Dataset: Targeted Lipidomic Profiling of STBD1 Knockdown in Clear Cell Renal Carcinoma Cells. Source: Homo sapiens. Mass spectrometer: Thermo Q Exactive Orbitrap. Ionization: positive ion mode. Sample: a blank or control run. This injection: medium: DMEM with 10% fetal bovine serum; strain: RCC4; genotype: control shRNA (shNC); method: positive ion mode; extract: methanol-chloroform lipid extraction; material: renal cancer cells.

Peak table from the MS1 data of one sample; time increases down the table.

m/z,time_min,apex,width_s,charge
521.5422,16.87,6.5e4,19,-
639.5700,16.87,6.4e4,5,-
311.2215,16.87,6.1e4,78,-
680.4807,16.87,6.1e4,66,-
344.3156,16.87,5.9e4,21,-
912.8369,16.89,4.2e5,10,-
943.8090,16.89,1.1e5,8,-
265.2159,16.89,8.4e4,26,-
527.4353,16.89,5.4e4,230,-
233.1896,16.89,5.2e4,30,-
229.1076,16.89,3.3e4,16,-
917.7930,16.92,2.0e5,10,-
961.8196,16.92,1.3e5,11,-
420.8850,16.92,4.4e4,39,-
982.8792,16.94,4.1e5,10,1
1008.8956,16.94,2.9e5,8,1
987.8348,16.94,1.1e5,8,-
1013.8492,16.94,8.0e4,5,-
410.8563,16.94,4.3e4,83,-
430.9139,16.94,3.1e4,39,-
923.8038,16.97,4.3e5,6,1
871.7725,16.97,3.8e5,8,1
944.8634,16.97,3.1e5,11,1
845.7964,16.97,2.7e5,5,1
889.8397,16.97,2.2e5,8,-
949.8196,16.97,9.3e4,6,1
1034.9107,16.97,8.5e4,6,1
593.5509,16.97,8.3e4,6,-
584.4732,16.97,6.9e4,24,-
913.7627,16.97,5.9e4,6,-
565.5189,16.97,5.0e4,8,-
278.8930,16.97,3.9e4,52,-
252.2321,16.97,3.6e4,58,-
926.8538,16.97,3.5e4,6,-
280.2635,16.97,3.0e4,224,-
217.0446,16.97,2.9e4,55,-
250.1775,16.97,2.7e4,8,-
214.2529,16.97,2.6e4,222,-
469.3922,16.97,2.5e4,13,-
251.1640,16.97,2.5e4,73,-
